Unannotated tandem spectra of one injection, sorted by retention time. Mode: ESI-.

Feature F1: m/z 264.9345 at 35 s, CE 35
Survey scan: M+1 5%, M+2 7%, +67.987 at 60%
INTENSE (>40%): m/z 112.9853

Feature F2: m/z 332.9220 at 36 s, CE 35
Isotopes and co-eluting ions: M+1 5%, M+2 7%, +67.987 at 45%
INTENSE (>40%): m/z 112.9853
FAINT (<10%): m/z 180.9727

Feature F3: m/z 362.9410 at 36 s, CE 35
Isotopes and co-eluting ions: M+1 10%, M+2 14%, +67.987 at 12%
INTENSE (>40%): m/z 75.0085 / 130.9833 / 142.9960 / 158.9784
MODERATE (10-40%): m/z 112.9854 / 226.9661 / 292.3386
FAINT (<10%): m/z 108.9120 / 236.2128 / 335.3203

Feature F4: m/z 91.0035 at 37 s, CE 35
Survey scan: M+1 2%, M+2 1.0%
INTENSE (>40%): m/z 54.2170 / 60.1405 / 60.1723 / 70.2181 / 73.3728 / 73.5598 / 88.1635 / 88.7901

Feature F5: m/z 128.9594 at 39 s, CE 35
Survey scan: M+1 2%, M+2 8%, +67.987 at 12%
INTENSE (>40%): m/z 65.4425 / 65.4688 / 66.4064 / 72.1347 / 74.6517 / 85.0291 / 90.2899 / 118.7880 / 119.2568 / 127.1409

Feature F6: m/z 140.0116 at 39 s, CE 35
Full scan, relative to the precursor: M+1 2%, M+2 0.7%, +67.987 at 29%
INTENSE (>40%): m/z 78.9588

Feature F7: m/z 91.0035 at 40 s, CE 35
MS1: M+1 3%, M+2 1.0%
INTENSE (>40%): m/z 51.4179 / 52.0616 / 53.7826 / 56.0575 / 58.3923 / 60.2891 / 62.1296 / 64.2366 / 76.6908 / 83.8170

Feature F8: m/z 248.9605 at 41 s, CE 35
INTENSE (>40%): m/z 124.0071
MODERATE (10-40%): m/z 79.9571
FAINT (<10%): m/z 175.0202 / 203.0152 / 221.0258

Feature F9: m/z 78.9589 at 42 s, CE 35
INTENSE (>40%): m/z 78.9588
FAINT (<10%): m/z 59.5919 / 62.9638

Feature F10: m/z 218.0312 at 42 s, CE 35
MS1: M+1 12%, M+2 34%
INTENSE (>40%): m/z 218.0310
MODERATE (10-40%): m/z 87.0064
FAINT (<10%): m/z 86.0100 / 130.0168 / 131.0133 / 156.0451 / 170.0242 / 172.0312 / 200.0205 / 200.0349

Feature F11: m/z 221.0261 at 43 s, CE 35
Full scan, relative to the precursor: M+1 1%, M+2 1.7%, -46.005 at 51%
INTENSE (>40%): m/z 175.0203
MODERATE (10-40%): m/z 124.0071
FAINT (<10%): m/z 79.9570 / 174.0238 / 193.0309 / 203.0151

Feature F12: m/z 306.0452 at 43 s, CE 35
INTENSE (>40%): m/z 174.0239 / 175.0202 / 288.0342
MODERATE (10-40%): m/z 124.0071 / 126.0029 / 130.0169 / 131.0132 / 244.0273 / 262.0376 / 306.0450

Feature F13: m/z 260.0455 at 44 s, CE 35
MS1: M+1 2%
INTENSE (>40%): m/z 96.9693 / 129.0206 / 130.0169
MODERATE (10-40%): m/z 78.9587 / 128.0350 / 131.0133 / 216.0383 / 217.0345 / 242.0458 / 260.0447

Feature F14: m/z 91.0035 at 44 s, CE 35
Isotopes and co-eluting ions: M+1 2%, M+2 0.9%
INTENSE (>40%): m/z 56.7117 / 63.5581 / 72.9929 / 84.3397
MODERATE (10-40%): m/z 59.5652 / 70.8788 / 80.3870 / 87.6865

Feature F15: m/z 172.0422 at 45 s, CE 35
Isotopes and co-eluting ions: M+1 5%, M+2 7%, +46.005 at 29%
INTENSE (>40%): m/z 128.0351
MODERATE (10-40%): m/z 80.9822 / 112.0086 / 172.0420

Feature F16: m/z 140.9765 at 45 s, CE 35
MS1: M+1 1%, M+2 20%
INTENSE (>40%): m/z 78.9588
MODERATE (10-40%): m/z 96.9693
FAINT (<10%): m/z 122.9657 / 140.9762

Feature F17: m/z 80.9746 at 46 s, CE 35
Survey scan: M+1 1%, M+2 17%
INTENSE (>40%): m/z 78.9588 / 80.9744
MODERATE (10-40%): m/z 62.9638

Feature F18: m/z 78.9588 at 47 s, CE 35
INTENSE (>40%): m/z 78.9587
FAINT (<10%): m/z 57.2636 / 61.0191 / 62.9639

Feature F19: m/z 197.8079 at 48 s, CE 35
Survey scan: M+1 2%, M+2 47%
INTENSE (>40%): m/z 162.8389 / 197.8078
MODERATE (10-40%): m/z 160.8419
FAINT (<10%): m/z 78.9588

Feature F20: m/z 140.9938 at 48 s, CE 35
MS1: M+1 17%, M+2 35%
INTENSE (>40%): m/z 78.9588
MODERATE (10-40%): m/z 96.9693
FAINT (<10%): m/z 122.9656

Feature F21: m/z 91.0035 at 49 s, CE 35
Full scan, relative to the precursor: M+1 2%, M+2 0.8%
INTENSE (>40%): m/z 50.5209 / 53.2245 / 58.9120 / 85.8788 / 88.3491 / 88.8542

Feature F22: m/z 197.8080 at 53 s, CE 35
INTENSE (>40%): m/z 162.8389
MODERATE (10-40%): m/z 78.9588 / 160.8418 / 197.8077
FAINT (<10%): m/z 96.9693

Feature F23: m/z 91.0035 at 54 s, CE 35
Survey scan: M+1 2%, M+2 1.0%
INTENSE (>40%): m/z 57.2814

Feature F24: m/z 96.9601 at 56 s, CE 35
INTENSE (>40%): m/z 78.9588
FAINT (<10%): m/z 96.9598

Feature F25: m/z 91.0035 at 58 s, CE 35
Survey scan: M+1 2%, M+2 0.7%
INTENSE (>40%): m/z 58.5259 / 78.9816

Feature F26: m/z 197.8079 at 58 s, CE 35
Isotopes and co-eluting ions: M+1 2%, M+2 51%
INTENSE (>40%): m/z 162.8388
MODERATE (10-40%): m/z 78.9588 / 160.8418 / 197.8077

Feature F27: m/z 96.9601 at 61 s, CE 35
INTENSE (>40%): m/z 78.9588
FAINT (<10%): m/z 79.9571 / 96.9598

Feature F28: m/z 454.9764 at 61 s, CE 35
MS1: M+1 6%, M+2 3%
INTENSE (>40%): m/z 96.9693 / 259.0223
MODERATE (10-40%): m/z 78.9587
FAINT (<10%): m/z 128.0351 / 138.9799 / 168.9903 / 199.0011 / 275.0885 / 356.9991

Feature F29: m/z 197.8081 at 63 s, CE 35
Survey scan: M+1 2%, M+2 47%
INTENSE (>40%): m/z 162.8389
MODERATE (10-40%): m/z 160.8419 / 197.8078
FAINT (<10%): m/z 78.9588

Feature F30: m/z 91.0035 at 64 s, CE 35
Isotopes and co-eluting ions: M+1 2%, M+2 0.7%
INTENSE (>40%): m/z 57.9328 / 71.9950 / 72.9929

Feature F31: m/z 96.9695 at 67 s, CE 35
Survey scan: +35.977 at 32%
INTENSE (>40%): m/z 78.9588
FAINT (<10%): m/z 79.9570 / 96.9693

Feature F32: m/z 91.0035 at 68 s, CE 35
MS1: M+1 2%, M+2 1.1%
INTENSE (>40%): m/z 51.4311 / 51.6028 / 51.9715 / 52.8610 / 58.6132 / 61.1337 / 64.7139 / 67.5652 / 76.5865

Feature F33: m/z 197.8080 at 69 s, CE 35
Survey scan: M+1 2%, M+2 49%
INTENSE (>40%): m/z 162.8388
MODERATE (10-40%): m/z 78.9587 / 160.8418 / 197.8077

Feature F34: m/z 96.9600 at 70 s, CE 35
INTENSE (>40%): m/z 78.9588
MODERATE (10-40%): m/z 96.9598
FAINT (<10%): m/z 79.9570

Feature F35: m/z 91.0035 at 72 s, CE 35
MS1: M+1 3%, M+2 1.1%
INTENSE (>40%): m/z 66.0810 / 82.9056 / 85.9725

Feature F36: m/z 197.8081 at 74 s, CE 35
INTENSE (>40%): m/z 162.8388
MODERATE (10-40%): m/z 160.8418 / 197.8078
FAINT (<10%): m/z 78.9588

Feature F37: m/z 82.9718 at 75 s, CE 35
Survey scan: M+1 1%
INTENSE (>40%): m/z 80.9630 / 82.9716

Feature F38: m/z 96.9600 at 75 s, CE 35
INTENSE (>40%): m/z 78.9588
MODERATE (10-40%): m/z 96.9598
FAINT (<10%): m/z 79.9570

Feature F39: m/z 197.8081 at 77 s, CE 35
INTENSE (>40%): m/z 162.8388 / 197.8077
MODERATE (10-40%): m/z 160.8418
FAINT (<10%): m/z 78.9587

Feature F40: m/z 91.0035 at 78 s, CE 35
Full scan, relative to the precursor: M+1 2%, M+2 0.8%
INTENSE (>40%): m/z 58.0288 / 58.8279 / 73.2821 / 78.6452

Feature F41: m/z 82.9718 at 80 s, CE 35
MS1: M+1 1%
INTENSE (>40%): m/z 67.4981

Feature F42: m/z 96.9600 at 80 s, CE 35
INTENSE (>40%): m/z 78.9588
MODERATE (10-40%): m/z 96.9598
FAINT (<10%): m/z 79.9570

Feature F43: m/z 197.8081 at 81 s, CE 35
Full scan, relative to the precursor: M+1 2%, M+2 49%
INTENSE (>40%): m/z 162.8388 / 197.8078
MODERATE (10-40%): m/z 160.8418
FAINT (<10%): m/z 78.9588

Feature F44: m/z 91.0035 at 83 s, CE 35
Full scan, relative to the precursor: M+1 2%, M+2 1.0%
INTENSE (>40%): m/z 51.7164 / 59.9636 / 60.2790 / 64.3388 / 72.9928

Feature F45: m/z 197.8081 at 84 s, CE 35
INTENSE (>40%): m/z 162.8388 / 197.8077
MODERATE (10-40%): m/z 160.8418
FAINT (<10%): m/z 78.9587

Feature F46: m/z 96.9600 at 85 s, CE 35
INTENSE (>40%): m/z 78.9588
MODERATE (10-40%): m/z 96.9598
FAINT (<10%): m/z 79.9570

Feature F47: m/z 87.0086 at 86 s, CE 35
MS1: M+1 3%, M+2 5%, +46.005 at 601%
INTENSE (>40%): m/z 87.0084
MODERATE (10-40%): m/z 69.0282

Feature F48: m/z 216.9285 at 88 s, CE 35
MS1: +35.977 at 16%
INTENSE (>40%): m/z 78.9588 / 96.9599 / 96.9693
MODERATE (10-40%): m/z 154.8979 / 170.8928
FAINT (<10%): m/z 80.9744 / 115.9966 / 127.8698 / 186.0221 / 190.8851

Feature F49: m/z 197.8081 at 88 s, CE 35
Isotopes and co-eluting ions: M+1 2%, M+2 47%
INTENSE (>40%): m/z 162.8388 / 197.8077
MODERATE (10-40%): m/z 160.8418
FAINT (<10%): m/z 78.9587

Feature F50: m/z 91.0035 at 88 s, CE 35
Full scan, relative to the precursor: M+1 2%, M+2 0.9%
INTENSE (>40%): m/z 52.0298 / 54.1866 / 64.1810 / 70.7554 / 75.9429 / 79.3042 / 80.2384 / 83.2765 / 84.3998

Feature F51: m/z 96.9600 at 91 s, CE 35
INTENSE (>40%): m/z 78.9588
MODERATE (10-40%): m/z 79.9570 / 96.9598

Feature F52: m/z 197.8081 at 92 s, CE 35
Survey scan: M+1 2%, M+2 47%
INTENSE (>40%): m/z 162.8388 / 197.8078
MODERATE (10-40%): m/z 160.8418
FAINT (<10%): m/z 78.9588

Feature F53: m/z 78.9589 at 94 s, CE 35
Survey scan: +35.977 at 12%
INTENSE (>40%): m/z 78.9587
FAINT (<10%): m/z 63.9621

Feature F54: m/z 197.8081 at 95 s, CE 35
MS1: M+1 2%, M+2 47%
INTENSE (>40%): m/z 162.8388 / 197.8077
MODERATE (10-40%): m/z 160.8418
FAINT (<10%): m/z 78.9588

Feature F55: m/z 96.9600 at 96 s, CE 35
INTENSE (>40%): m/z 78.9588 / 96.9598
MODERATE (10-40%): m/z 79.9571

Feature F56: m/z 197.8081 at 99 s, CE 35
INTENSE (>40%): m/z 162.8388 / 197.8077
MODERATE (10-40%): m/z 160.8418
FAINT (<10%): m/z 78.9587

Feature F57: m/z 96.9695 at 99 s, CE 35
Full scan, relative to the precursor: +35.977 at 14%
INTENSE (>40%): m/z 78.9588
MODERATE (10-40%): m/z 79.9571

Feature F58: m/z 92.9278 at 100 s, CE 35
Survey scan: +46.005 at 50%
INTENSE (>40%): m/z 92.9278
MODERATE (10-40%): m/z 52.4998 / 52.9850 / 54.6592 / 63.2197 / 70.8376 / 73.0218

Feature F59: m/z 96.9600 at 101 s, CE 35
INTENSE (>40%): m/z 78.9588 / 79.9570 / 96.9598

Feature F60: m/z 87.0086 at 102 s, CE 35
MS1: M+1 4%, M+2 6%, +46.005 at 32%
INTENSE (>40%): m/z 87.0085
MODERATE (10-40%): m/z 58.0016 / 58.0851

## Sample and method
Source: Homo sapiens
MS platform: Thermo Fusion Tribrid Orbitrap
Preparation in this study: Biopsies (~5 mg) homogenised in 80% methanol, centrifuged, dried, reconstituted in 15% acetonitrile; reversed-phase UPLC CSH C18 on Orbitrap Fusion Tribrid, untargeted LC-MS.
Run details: clinical group: ulcerative colitis; material: colon biopsy; treatment: before FMT-AID; sample source: Biopsy; chromatography: Reversed phase; ACQUITY UPLC CSH C18 (100 x 1 mm, 1.7 um)
Data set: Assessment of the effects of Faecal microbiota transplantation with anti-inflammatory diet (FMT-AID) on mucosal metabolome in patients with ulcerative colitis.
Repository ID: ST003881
